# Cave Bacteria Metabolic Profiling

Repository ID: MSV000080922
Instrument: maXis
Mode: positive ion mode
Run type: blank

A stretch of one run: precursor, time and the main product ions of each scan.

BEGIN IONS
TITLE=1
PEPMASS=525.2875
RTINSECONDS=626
525.288 100
301.142 10
523.297 10
249.117 8
268.007 8
473.655 7
227.036 7
177.054 7
459.346 7
237.218 7
315.176 7
437.015 7
335.177 6
183.965 6
203.988 6
364.285 6
462.226 6
233.121 6
270.980 6
309.193 6
338.193 6
172.095 6
END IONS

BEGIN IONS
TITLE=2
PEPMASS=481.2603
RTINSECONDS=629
481.265 100
130.083 11
414.171 11
202.020 11
346.146 11
235.104 10
151.141 9
186.106 9
197.053 9
271.134 9
163.000 9
240.104 9
433.187 9
372.093 9
228.113 9
388.238 9
247.025 8
436.225 8
185.109 8
269.862 8
434.297 8
261.104 8
END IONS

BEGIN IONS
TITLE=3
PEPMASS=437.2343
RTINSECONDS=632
437.234 100
184.887 11
135.109 8
177.114 8
237.021 8
262.870 8
295.161 8
316.198 8
372.219 7
178.062 7
319.952 7
131.085 7
375.748 7
253.091 6
262.152 6
301.164 6
345.322 6
237.187 6
239.067 6
303.140 6
435.308 6
198.783 6
END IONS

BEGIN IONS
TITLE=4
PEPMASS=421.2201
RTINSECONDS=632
421.219 100
249.113 16
149.029 12
226.952 10
419.198 10
221.060 9
227.069 9
376.208 9
135.082 9
146.983 9
172.097 9
286.833 9
151.058 9
151.109 8
374.232 8
358.823 8
183.076 8
133.127 8
196.031 8
255.123 8
335.384 8
361.177 8
END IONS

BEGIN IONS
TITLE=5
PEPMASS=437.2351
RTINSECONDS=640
437.235 100
173.108 9
135.118 8
179.149 8
289.096 8
294.243 8
105.068 8
181.091 8
288.137 8
245.045 7
206.197 7
323.250 7
157.011 7
376.126 7
365.196 7
230.128 7
435.237 7
133.107 6
213.110 6
184.886 6
237.947 6
149.146 6
END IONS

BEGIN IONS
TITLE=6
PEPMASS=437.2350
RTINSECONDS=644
437.235 100
435.233 13
185.077 10
119.089 9
253.879 8
273.081 8
135.003 7
150.887 7
238.066 7
376.357 7
226.967 7
270.312 7
154.997 7
251.034 7
390.210 7
324.186 7
177.048 6
184.891 6
190.871 6
214.072 6
233.946 6
347.215 6
END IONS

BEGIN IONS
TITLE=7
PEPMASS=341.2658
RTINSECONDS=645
341.266 100
121.100 17
151.146 11
230.132 11
131.085 11
153.063 11
93.068 10
297.217 10
133.102 10
143.132 10
169.122 10
106.063 9
163.073 9
188.025 9
286.160 9
107.083 9
105.039 9
141.131 9
147.082 9
209.133 9
284.294 8
299.132 8
END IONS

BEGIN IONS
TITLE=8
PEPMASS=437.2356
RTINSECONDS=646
437.234 100
325.168 12
167.078 11
179.013 10
232.123 10
186.885 10
230.159 10
267.142 10
386.822 10
424.014 10
149.136 9
242.285 9
419.324 9
268.137 9
335.333 9
173.097 9
239.030 8
421.358 8
115.048 8
344.274 8
320.194 8
387.189 8
END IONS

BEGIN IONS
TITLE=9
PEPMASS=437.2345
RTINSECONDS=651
437.235 100
435.216 13
95.087 13
121.104 11
434.344 11
390.305 10
435.310 10
156.958 9
135.081 9
169.160 9
337.221 8
391.249 8
125.058 8
177.156 8
184.888 8
190.108 8
212.096 8
275.158 8
172.100 7
263.332 7
189.161 7
255.180 7
END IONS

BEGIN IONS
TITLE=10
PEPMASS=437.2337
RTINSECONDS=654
437.235 100
161.198 11
303.272 10
107.089 9
165.092 9
137.129 9
171.086 9
401.378 9
247.222 8
184.893 8
199.198 8
179.146 8
63.920 8
393.181 8
435.271 8
320.852 7
351.205 7
371.379 7
392.283 7
192.064 7
242.288 7
359.369 7
END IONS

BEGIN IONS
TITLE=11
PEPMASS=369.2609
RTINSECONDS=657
369.259 100
203.049 11
125.005 10
158.098 10
145.103 10
222.847 10
283.276 10
333.280 10
138.137 10
323.257 10
128.952 9
163.871 9
179.181 9
160.114 9
193.165 9
155.094 9
99.044 9
265.135 8
346.250 8
184.887 8
265.051 8
113.055 8
END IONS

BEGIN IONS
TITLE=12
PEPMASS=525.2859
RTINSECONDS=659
525.289 100
172.097 10
302.836 10
185.889 9
522.393 9
387.279 9
256.092 9
184.886 8
367.273 8
451.401 8
522.640 8
252.874 8
285.807 8
202.860 7
253.880 7
518.099 7
235.952 7
259.049 7
327.229 7
431.373 7
158.081 6
300.175 6
END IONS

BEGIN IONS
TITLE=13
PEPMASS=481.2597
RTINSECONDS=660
481.262 100
254.102 15
170.090 13
189.090 11
262.143 11
343.217 11
207.051 11
283.262 11
375.320 10
97.062 10
479.278 10
95.083 10
322.086 9
347.794 9
318.319 9
479.241 9
357.022 9
359.324 8
462.427 8
164.921 8
233.148 8
315.216 8
END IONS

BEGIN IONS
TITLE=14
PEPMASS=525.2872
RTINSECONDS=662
525.288 100
184.889 21
522.591 12
95.083 11
522.337 11
203.148 11
257.302 11
403.388 11
132.987 10
177.176 10
207.154 10
113.093 10
186.071 10
387.291 10
218.921 10
136.056 9
170.108 9
387.244 9
485.329 9
237.101 9
295.120 9
93.072 9
END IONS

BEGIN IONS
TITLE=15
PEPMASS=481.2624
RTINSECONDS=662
481.261 100
184.892 20
153.124 12
219.109 11
235.122 10
374.024 10
203.052 9
215.109 9
383.288 8
162.903 8
476.350 7
171.105 7
185.889 7
334.017 7
441.293 7
436.470 7
181.083 6
307.217 6
147.998 6
462.439 6
161.137 6
244.846 6
END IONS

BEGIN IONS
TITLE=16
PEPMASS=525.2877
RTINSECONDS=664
525.289 100
184.887 34
522.593 16
254.101 12
109.098 12
523.599 11
263.167 11
252.872 10
442.379 10
217.081 10
185.134 9
285.119 9
518.303 9
172.097 9
523.268 9
285.226 9
253.886 8
442.831 8
523.411 8
202.121 8
226.951 8
389.183 8
END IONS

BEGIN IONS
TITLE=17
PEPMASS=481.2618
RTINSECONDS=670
481.262 100
413.293 9
262.822 7
141.072 7
254.103 7
167.075 7
479.248 7
289.854 7
434.300 7
185.886 7
391.342 7
343.214 7
479.421 7
360.221 7
408.305 6
399.210 6
438.195 6
437.400 6
438.324 6
439.248 6
336.834 6
479.328 6
END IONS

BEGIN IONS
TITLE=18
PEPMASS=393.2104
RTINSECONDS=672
393.207 100
174.991 20
184.888 17
150.026 10
391.235 10
391.067 10
333.265 9
182.914 9
391.294 9
130.078 9
185.004 8
171.017 8
185.889 8
309.151 8
172.092 7
137.145 7
161.006 7
254.108 7
307.193 7
298.954 7
158.972 7
170.991 7
END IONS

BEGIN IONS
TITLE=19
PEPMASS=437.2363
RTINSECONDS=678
437.233 100
184.889 41
185.891 21
162.094 10
242.846 10
420.969 10
293.194 10
173.013 10
390.225 9
215.050 9
346.308 9
172.984 8
182.892 8
233.074 8
137.133 8
280.864 8
324.161 8
173.141 8
296.288 8
123.121 7
172.940 7
389.303 7
END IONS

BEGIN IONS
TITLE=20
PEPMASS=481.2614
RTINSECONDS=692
481.258 100
172.096 13
284.810 13
219.221 8
379.809 8
158.088 8
167.073 7
161.089 7
194.078 7
254.103 7
288.887 7
204.067 6
277.842 6
342.292 6
286.843 6
165.001 6
177.045 6
265.957 6
184.886 6
199.086 6
365.831 6
240.089 6
END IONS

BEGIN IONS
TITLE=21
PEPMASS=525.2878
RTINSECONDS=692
525.289 100
184.894 17
252.873 16
450.742 8
187.070 8
263.838 8
217.978 8
363.807 8
93.923 8
120.083 7
184.925 7
204.056 7
159.012 7
262.110 6
268.121 6
284.807 6
390.183 6
452.994 6
214.063 6
388.932 6
451.130 6
453.743 6
END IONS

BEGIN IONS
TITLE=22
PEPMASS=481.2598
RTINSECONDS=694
481.263 100
184.887 16
363.924 11
338.851 11
240.082 10
433.323 10
377.078 9
218.968 9
265.912 9
247.103 9
130.090 8
268.121 8
413.281 8
453.485 8
288.910 8
321.247 8
151.085 8
237.027 8
226.060 7
280.089 7
365.861 7
461.435 7
END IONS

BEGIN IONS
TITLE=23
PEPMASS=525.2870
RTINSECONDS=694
525.287 100
162.997 10
285.149 8
184.888 8
164.914 8
431.265 8
495.758 8
136.910 7
455.366 7
348.855 7
335.122 7
170.066 7
246.082 7
248.104 7
335.016 7
148.983 6
302.874 6
342.910 6
319.184 6
118.961 6
310.175 6
447.401 6
END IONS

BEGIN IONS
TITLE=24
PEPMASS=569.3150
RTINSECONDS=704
569.315 100
107.963 14
101.059 11
113.947 11
167.057 10
133.980 10
199.092 9
367.155 9
206.094 9
337.119 9
160.968 9
567.291 9
332.058 8
338.884 8
314.835 8
567.336 8
256.834 8
415.998 8
525.196 8
551.287 8
189.925 8
310.155 7
END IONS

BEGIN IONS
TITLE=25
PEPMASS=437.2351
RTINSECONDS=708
437.234 100
158.076 14
202.900 12
343.348 11
129.098 11
195.045 11
370.893 11
173.005 11
230.028 11
234.068 11
231.061 10
164.990 10
228.779 10
346.774 10
201.980 9
211.135 9
249.088 9
338.979 9
303.081 9
323.993 9
342.773 9
321.322 9
END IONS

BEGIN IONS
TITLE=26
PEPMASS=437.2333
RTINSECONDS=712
437.235 100
173.013 15
347.357 14
435.211 13
172.101 12
351.165 12
325.387 11
143.958 11
158.085 11
332.815 11
372.801 11
415.981 11
330.170 10
262.809 10
334.842 10
383.802 10
192.989 10
220.939 10
154.930 10
320.853 10
404.403 10
225.810 10
END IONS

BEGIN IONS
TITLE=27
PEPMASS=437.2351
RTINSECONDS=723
437.236 100
230.891 22
172.095 19
361.286 13
158.894 12
243.198 11
286.076 11
235.997 11
390.804 11
371.770 11
236.810 10
323.804 10
173.016 10
303.109 10
238.008 10
366.827 10
370.801 10
100.076 10
164.077 10
347.868 10
159.080 10
225.842 10
END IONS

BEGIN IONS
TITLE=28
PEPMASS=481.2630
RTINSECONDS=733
481.261 100
232.927 20
248.893 16
447.860 16
329.815 16
174.900 15
272.871 14
230.888 13
464.875 13
266.909 13
355.427 13
149.173 13
468.909 13
110.076 13
180.092 13
214.921 13
360.803 13
253.063 12
321.857 12
276.832 12
407.326 12
115.900 12
END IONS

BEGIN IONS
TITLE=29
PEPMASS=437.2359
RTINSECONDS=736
437.235 100
232.927 41
266.915 29
230.894 27
214.924 27
172.093 26
94.039 23
336.755 21
255.905 21
366.935 20
425.256 20
412.813 20
185.102 20
354.847 19
312.881 19
397.482 18
107.957 18
289.188 18
426.499 18
355.900 18
262.159 18
351.249 18
END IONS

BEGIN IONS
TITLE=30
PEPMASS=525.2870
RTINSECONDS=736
525.290 100
214.912 17
230.892 16
443.174 13
395.756 12
459.142 12
403.147 12
274.984 11
347.368 11
220.915 11
112.077 10
174.901 10
188.926 10
441.126 10
289.094 10
440.250 10
444.188 10
96.056 10
189.077 10
367.929 10
435.898 10
485.763 10
END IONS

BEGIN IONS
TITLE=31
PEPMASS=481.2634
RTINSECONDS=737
481.262 100
230.887 19
202.896 17
248.932 14
266.908 13
202.130 12
387.796 12
375.814 11
172.096 11
276.082 11
303.833 10
395.028 10
295.184 10
340.915 10
439.862 10
232.957 10
274.796 10
321.893 10
370.974 10
334.369 10
242.860 9
372.684 9
END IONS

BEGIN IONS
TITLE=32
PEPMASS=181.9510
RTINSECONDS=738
97.969 100
113.967 28
141.960 24
101.949 19
100.933 17
95.971 15
129.024 11
172.032 11
115.051 11
143.999 11
142.068 10
117.952 10
178.944 10
99.939 10
126.967 10
159.015 9
111.994 9
128.942 9
147.995 9
118.943 9
160.001 9
152.901 9
END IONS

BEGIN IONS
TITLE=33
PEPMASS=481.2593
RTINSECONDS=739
481.263 100
156.891 20
271.079 19
282.879 15
246.857 14
174.899 13
256.117 13
441.127 12
108.082 12
173.102 12
229.902 12
349.874 12
230.885 11
315.060 11
397.401 11
290.941 11
310.672 11
361.751 11
462.016 11
145.012 10
188.920 10
142.092 10
END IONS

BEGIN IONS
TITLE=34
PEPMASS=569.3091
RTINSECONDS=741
569.317 100
214.915 16
463.718 16
538.405 14
243.994 14
540.751 13
235.161 12
414.053 12
232.938 12
266.028 12
338.211 12
357.190 11
302.089 11
438.274 11
345.809 11
446.989 11
156.888 11
514.084 11
521.043 11
532.880 11
111.123 10
174.900 10
END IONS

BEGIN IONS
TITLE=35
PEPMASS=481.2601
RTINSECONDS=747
481.258 100
248.903 21
174.898 18
144.993 17
411.505 13
364.801 13
271.127 13
310.803 13
401.132 13
219.124 12
447.255 12
199.120 11
257.988 11
281.075 11
375.848 11
244.169 11
350.349 11
367.384 11
190.073 11
205.074 11
235.107 11
258.148 11
END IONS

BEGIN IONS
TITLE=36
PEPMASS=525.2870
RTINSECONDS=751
525.286 100
340.960 20
330.131 15
378.869 15
277.879 14
459.135 14
419.839 14
485.576 13
280.007 13
388.972 13
405.888 13
180.060 13
407.315 13
432.192 13
496.876 13
348.047 12
515.074 12
186.047 12
338.948 12
313.944 12
319.808 12
376.200 12
END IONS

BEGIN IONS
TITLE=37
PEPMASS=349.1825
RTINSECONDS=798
349.182 100
173.962 16
281.052 15
233.886 15
110.072 14
227.018 14
214.068 13
283.936 12
103.053 12
169.078 12
303.183 12
164.086 12
223.082 12
133.020 12
90.931 12
238.903 12
187.879 11
245.924 11
143.080 11
115.984 11
333.168 11
244.934 11
END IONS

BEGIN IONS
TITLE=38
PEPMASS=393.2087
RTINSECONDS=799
393.209 100
327.152 12
329.093 10
347.189 9
329.176 8
267.078 8
309.149 7
311.164 7
313.842 6
149.021 6
376.844 6
144.993 6
325.144 6
225.177 6
113.102 6
236.884 5
236.910 5
304.996 5
258.922 5
241.054 5
305.037 5
136.936 5
END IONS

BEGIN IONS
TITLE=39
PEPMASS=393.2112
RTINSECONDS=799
393.211 100
311.167 10
285.089 8
329.177 7
327.172 6
87.895 5
233.145 4
116.930 4
374.894 4
163.020 4
258.145 4
305.360 4
105.038 4
151.019 4
280.843 4
304.850 4
347.146 4
141.000 3
253.086 3
291.057 3
115.954 3
171.079 3
END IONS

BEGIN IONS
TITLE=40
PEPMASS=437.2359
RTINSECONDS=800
437.236 100
278.924 8
412.891 8
363.361 7
115.961 7
423.418 7
150.029 6
188.012 6
349.049 6
109.920 6
262.131 6
357.226 6
388.811 6
394.144 6
271.983 5
426.791 5
260.960 5
305.357 5
318.795 5
110.072 5
144.011 5
206.106 5
END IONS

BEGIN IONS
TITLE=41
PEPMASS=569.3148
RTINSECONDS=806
569.315 100
337.108 2
421.285 2
417.236 2
395.309 2
172.097 2
459.986 2
387.875 2
527.267 2
561.453 2
101.061 2
157.028 2
373.955 2
399.192 2
134.092 2
285.066 2
512.914 2
529.785 2
556.898 2
339.214 1
439.200 1
543.660 1
END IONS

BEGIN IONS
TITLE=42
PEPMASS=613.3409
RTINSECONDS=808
613.341 100
418.780 9
414.734 7
199.070 6
159.035 6
563.508 6
516.631 6
522.717 6
355.882 6
440.084 6
172.098 5
197.127 5
406.818 5
250.142 5
373.234 5
434.294 5
455.682 5
112.043 5
148.046 5
344.865 5
398.037 5
579.747 5
END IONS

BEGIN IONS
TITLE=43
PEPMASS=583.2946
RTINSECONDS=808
583.293 100
373.394 11
112.969 11
487.970 10
260.052 10
524.882 10
383.024 10
110.072 9
224.799 9
287.818 9
379.976 9
477.084 9
338.022 9
156.108 9
423.774 9
449.356 9
498.938 9
543.285 9
299.075 9
323.880 8
513.014 8
172.096 8
END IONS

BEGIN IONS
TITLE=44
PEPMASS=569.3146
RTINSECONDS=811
569.317 100
179.120 17
460.442 17
511.308 17
386.982 16
412.692 14
434.898 14
492.018 14
483.754 14
493.112 14
384.180 14
230.165 13
442.927 13
451.731 13
452.221 13
123.039 12
392.787 12
395.151 12
384.999 12
438.712 12
505.012 12
225.129 12
END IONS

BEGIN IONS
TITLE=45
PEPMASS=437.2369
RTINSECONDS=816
437.236 100
309.976 17
167.122 14
310.900 14
136.079 14
405.415 13
333.835 13
128.084 12
273.959 12
375.390 12
273.818 12
111.060 12
283.098 12
113.976 12
335.017 12
369.161 12
151.107 11
197.131 11
322.889 11
107.050 11
202.011 11
307.064 11
END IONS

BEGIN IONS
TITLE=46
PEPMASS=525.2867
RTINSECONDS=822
525.290 100
432.857 11
309.081 11
417.061 11
401.407 11
414.722 11
332.073 11
431.110 11
435.986 11
277.117 10
474.266 10
399.760 10
369.135 10
434.207 10
170.921 10
284.133 10
295.104 10
325.918 10
436.388 10
245.958 9
322.672 9
181.086 9
END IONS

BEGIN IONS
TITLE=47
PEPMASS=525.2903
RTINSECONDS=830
525.288 100
172.095 23
187.111 16
295.076 13
202.990 13
234.096 12
197.132 12
265.096 12
250.864 11
333.048 11
350.067 11
169.127 10
159.094 10
314.998 10
382.857 10
396.361 10
295.941 10
179.011 10
255.085 10
271.121 10
365.151 10
481.336 10
END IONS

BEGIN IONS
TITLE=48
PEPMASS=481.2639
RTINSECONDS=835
481.262 100
165.034 19
317.196 18
386.146 17
213.991 17
384.087 16
322.968 16
434.004 16
361.113 15
337.226 15
454.160 15
359.077 14
265.974 14
452.086 14
221.234 14
232.133 14
298.975 14
349.859 14
434.240 14
204.079 13
227.061 13
254.100 13
END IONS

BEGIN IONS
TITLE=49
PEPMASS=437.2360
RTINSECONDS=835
437.237 100
149.010 12
281.069 10
343.081 10
250.946 10
284.150 10
220.038 10
314.074 10
246.997 9
378.861 9
203.041 9
223.810 9
296.163 9
198.004 8
300.131 8
347.924 8
375.133 8
172.098 8
265.038 8
123.044 8
152.987 8
191.028 8
END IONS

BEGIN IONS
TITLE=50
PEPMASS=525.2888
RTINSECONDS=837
525.290 100
172.098 13
132.985 10
383.121 10
97.043 10
122.040 9
162.050 9
502.750 9
508.229 9
260.084 9
375.040 9
316.937 8
249.914 8
340.926 8
313.138 8
523.266 8
276.102 8
290.957 8
370.970 8
120.984 7
238.217 7
175.041 7
END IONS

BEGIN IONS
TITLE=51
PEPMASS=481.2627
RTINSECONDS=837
481.263 100
158.081 15
331.211 15
254.096 12
267.126 11
227.144 9
304.073 9
326.783 9
254.967 9
186.117 9
250.068 9
267.081 9
363.137 9
385.006 9
216.265 8
229.147 8
301.175 8
172.101 8
396.139 8
399.033 8
317.118 8
116.068 8
END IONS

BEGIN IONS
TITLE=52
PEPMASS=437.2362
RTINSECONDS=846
437.235 100
240.080 16
269.079 11
334.894 10
164.917 10
221.920 10
330.073 10
241.023 10
258.082 10
202.094 9
158.076 9
335.928 9
172.100 9
219.010 9
285.109 9
298.206 9
283.133 8
430.301 8
180.990 8
301.086 8
152.069 8
278.022 8
END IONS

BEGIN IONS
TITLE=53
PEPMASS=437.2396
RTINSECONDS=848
437.233 100
305.170 19
201.123 14
377.281 12
234.952 11
253.016 11
357.215 11
275.122 11
135.001 11
187.051 11
296.040 10
218.936 10
406.754 10
150.097 10
225.017 10
434.306 10
107.054 9
198.076 9
233.076 9
323.186 9
358.109 9
407.813 9
END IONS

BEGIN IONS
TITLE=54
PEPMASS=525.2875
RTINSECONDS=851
525.290 100
172.098 12
267.032 11
203.189 10
414.152 9
353.169 9
305.166 9
231.068 9
259.069 9
211.038 9
301.051 9
419.191 9
259.153 9
289.182 8
313.807 8
451.119 8
259.124 8
136.063 8
273.053 8
435.135 8
522.994 8
277.177 8
END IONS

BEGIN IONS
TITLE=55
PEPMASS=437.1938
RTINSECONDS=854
437.197 100
142.947 25
212.096 24
129.103 22
249.105 22
166.047 21
121.063 21
203.078 21
212.056 21
408.869 21
130.083 20
269.017 20
204.850 19
101.075 19
392.213 19
210.078 18
349.127 18
117.068 18
213.991 18
376.883 18
175.154 17
94.909 17
END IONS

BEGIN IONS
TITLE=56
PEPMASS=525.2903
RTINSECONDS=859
525.287 100
212.088 14
388.087 12
186.112 10
301.145 9
308.257 9
411.240 8
207.000 8
172.098 8
195.088 8
223.011 8
397.161 8
137.141 7
173.077 7
195.041 7
287.774 7
335.280 7
459.373 7
289.182 7
484.026 7
250.953 7
426.254 7
END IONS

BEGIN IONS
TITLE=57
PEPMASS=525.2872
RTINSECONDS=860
525.288 100
172.097 18
261.111 9
318.901 9
233.087 8
254.102 8
427.086 8
136.063 8
362.675 8
207.123 8
231.101 8
270.019 8
302.899 7
130.113 7
211.061 7
309.172 7
461.231 7
117.066 7
222.913 7
464.970 7
211.147 7
220.032 7
END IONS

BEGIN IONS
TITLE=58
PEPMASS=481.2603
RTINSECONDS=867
481.262 100
172.095 20
133.105 9
372.212 9
439.304 8
198.070 8
398.839 8
399.291 8
320.184 8
375.179 8
127.074 8
341.117 8
172.137 7
243.117 7
261.098 7
343.213 7
146.830 7
174.111 7
381.202 7
130.081 7
301.144 7
357.226 7
END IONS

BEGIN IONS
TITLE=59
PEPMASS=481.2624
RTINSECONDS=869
481.263 100
172.094 27
241.064 10
287.164 10
250.160 9
212.099 9
224.013 9
290.051 8
168.066 8
270.748 8
356.107 8
218.061 8
223.180 8
164.159 8
191.031 8
254.100 8
188.992 7
416.015 7
479.445 7
342.179 7
396.140 7
278.877 7
END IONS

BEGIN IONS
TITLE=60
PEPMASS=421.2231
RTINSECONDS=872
146.982 100
172.098 68
335.185 54
319.242 53
332.138 47
376.200 43
356.227 42
268.131 42
291.801 42
321.135 41
123.119 40
221.059 40
109.104 38
269.151 38
319.171 38
363.084 38
151.144 37
173.090 37
230.983 37
419.358 37
172.954 36
213.163 36
END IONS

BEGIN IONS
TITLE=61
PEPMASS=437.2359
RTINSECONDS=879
437.236 100
140.071 14
283.135 11
96.095 10
184.888 9
199.033 9
136.058 9
164.934 9
191.025 9
251.069 8
367.209 8
142.009 8
174.988 8
187.114 8
239.083 8
307.124 8
350.175 8
87.949 8
161.137 8
279.143 8
384.188 8
419.358 8
END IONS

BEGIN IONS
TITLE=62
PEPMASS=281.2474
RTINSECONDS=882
149.024 100
153.132 16
134.098 16
150.025 15
116.110 10
100.038 10
121.028 10
186.111 10
95.083 10
257.283 10
139.082 9
124.127 9
173.105 9
143.094 9
163.160 9
169.008 9
76.914 8
112.985 8
135.122 8
185.099 8
212.118 8
239.160 8
END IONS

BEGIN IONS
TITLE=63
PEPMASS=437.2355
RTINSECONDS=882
437.236 100
172.097 17
48.929 16
183.854 15
268.115 15
259.238 15
435.221 14
295.219 14
175.038 13
133.102 13
140.066 12
191.187 12
179.144 12
184.890 12
214.249 12
169.098 12
209.119 12
83.079 12
270.310 11
276.803 11
211.098 11
240.859 11
END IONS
